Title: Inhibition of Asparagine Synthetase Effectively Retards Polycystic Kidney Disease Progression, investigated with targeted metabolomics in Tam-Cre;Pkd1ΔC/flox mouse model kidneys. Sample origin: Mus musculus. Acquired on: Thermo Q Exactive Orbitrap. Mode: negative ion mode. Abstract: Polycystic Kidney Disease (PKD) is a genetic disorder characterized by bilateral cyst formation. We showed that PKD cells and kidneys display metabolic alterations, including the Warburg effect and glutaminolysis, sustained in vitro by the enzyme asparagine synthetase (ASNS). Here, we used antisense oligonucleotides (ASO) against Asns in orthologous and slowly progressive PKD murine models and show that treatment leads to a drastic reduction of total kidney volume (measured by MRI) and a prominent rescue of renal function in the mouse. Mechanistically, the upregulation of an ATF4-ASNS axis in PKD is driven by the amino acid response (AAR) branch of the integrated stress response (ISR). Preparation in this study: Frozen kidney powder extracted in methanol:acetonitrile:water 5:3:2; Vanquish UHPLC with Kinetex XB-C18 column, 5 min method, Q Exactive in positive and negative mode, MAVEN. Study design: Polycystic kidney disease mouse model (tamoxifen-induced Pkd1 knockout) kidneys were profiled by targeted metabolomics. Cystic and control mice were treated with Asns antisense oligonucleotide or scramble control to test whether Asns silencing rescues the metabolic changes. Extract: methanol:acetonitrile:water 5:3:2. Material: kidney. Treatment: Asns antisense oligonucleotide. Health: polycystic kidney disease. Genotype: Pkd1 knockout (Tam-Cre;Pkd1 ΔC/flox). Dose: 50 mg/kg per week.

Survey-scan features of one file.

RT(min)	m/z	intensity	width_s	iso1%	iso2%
2.12	305.185	7.4e4	5	-	-
2.13	371.138	6.7e5	11	17	-
2.13	223.134	2.6e5	2	-	-
2.13	435.278	1.6e5	10	-	-
2.13	341.233	1.5e5	2	-	-
2.13	578.346	1.4e5	3	-	-
2.13	343.107	1.1e5	2	-	-
2.13	354.203	1.1e5	5	-	-
2.13	509.327	7.6e4	1	-	-
2.13	479.321	7.2e4	2	-	-
2.13	489.147	7.2e4	8	-	-
2.13	329.091	6.5e4	1	-	-
2.13	117.056	6.3e4	8	-	-
2.13	387.239	6.3e4	5	-	-
2.13	389.324	3.8e5	11	-	-
2.13	243.160	1.4e5	2	-	-
2.13	297.207	1.2e5	2	-	-
2.13	313.202	1.2e5	3	-	-
2.13	389.255	6.6e4	6	-	-
2.13	853.578	6.5e4	3	-	-
2.13	392.292	6.0e4	1	-	-
2.13	351.189	5.9e4	4	-	-
2.13	587.238	5.8e4	2	-	-
2.13	118.933	5.3e4	3	-	-
2.14	325.079	2.0e5	1	-	-
2.14	222.077	1.3e5	1	-	-
2.14	248.080	7.1e4	4	-	-
2.14	431.184	5.6e5	1	23	-
2.14	285.207	4.3e5	1	14	-
2.14	253.123	2.7e5	1	-	-
2.14	207.139	1.8e5	2	-	-
2.14	219.103	1.5e5	1	-	-
2.14	367.168	9.9e4	9	-	-
2.14	447.172	6.8e4	3	-	-
2.15	371.244	6.7e5	1	23	-
2.15	383.175	6.5e5	12	16	-
2.15	434.266	5.6e5	1	19	-
2.15	443.196	5.0e5	13	-	-
2.15	374.245	4.5e5	1	31	-
2.15	420.250	3.2e5	1	-	-
2.15	389.331	1.7e5	5	-	-
2.15	365.203	1.6e5	5	-	-
2.15	403.252	1.6e5	5	-	-
2.15	375.277	1.6e5	2	-	-
2.15	442.329	1.5e5	1	-	-
2.15	136.863	1.0e5	4	-	-
2.15	372.141	9.2e4	8	-	-
2.15	327.181	8.2e4	4	-	-
2.15	312.226	8.0e4	2	-	-
2.15	420.287	5.7e4	3	-	-
2.15	99.020	5.6e4	4	-	-
2.15	412.171	1.7e5	8	-	-
2.15	839.487	2.1e5	1	-	-
2.15	359.262	1.2e5	12	-	-
2.15	791.542	8.3e4	13	-	-
2.15	241.108	5.7e4	5	-	-
2.16	241.181	4.1e5	6	17	-
2.16	566.346	2.7e5	3	33	-
2.16	736.519	2.4e5	1	-	-
2.16	299.165	1.4e5	1	-	-
2.16	261.985	6.2e4	8	-	-
2.16	775.548	5.8e4	6	-	-
2.16	556.318	5.7e4	1	-	-
2.16	638.277	5.6e4	2	-	-
2.16	631.516	2.2e5	1	-	-
2.16	375.278	1.3e5	1	-	-
2.16	523.295	1.1e5	2	-	-
2.16	419.244	9.3e4	1	-	-
2.16	319.231	8.6e4	1	-	-
2.16	541.305	8.2e4	2	-	-
2.16	305.186	8.1e4	2	-	-
2.16	93.824	6.9e4	9	-	-
2.16	129.092	5.2e4	2	-	-
2.17	815.487	5.3e5	1	42	-
2.17	321.063	2.2e5	1	-	-
2.17	389.234	1.6e5	2	-	-
2.17	407.283	1.2e5	3	-	-
2.17	389.337	1.0e5	6	-	-
2.17	585.492	9.9e4	2	-	-
2.17	329.233	9.1e4	5	-	-
2.17	66.010	8.6e4	25	-	-
2.17	134.897	5.5e4	2	-	-
2.17	86.025	5.2e4	2	-	-
2.17	96.168	1.7e5	1	-	-
2.17	293.176	1.5e5	4	-	-
2.17	307.078	9.5e4	1	-	-
2.17	522.263	8.8e4	3	-	-
2.17	537.384	5.8e4	2	-	-
2.18	297.171	2.7e5	1	-	-
2.18	253.181	1.7e5	9	-	-
2.18	96.279	8.6e4	1	-	-
2.18	161.914	6.7e4	2	-	-
2.18	194.082	5.3e5	1	-	-
2.18	778.515	4.0e5	1	-	-
2.18	481.313	3.5e5	4	-	-
2.18	404.292	2.6e5	8	-	-
2.18	307.200	2.5e5	6	-	-
2.18	612.404	2.0e5	7	-	-
2.18	379.198	1.1e5	2	-	-
2.18	289.087	9.0e4	1	-	-
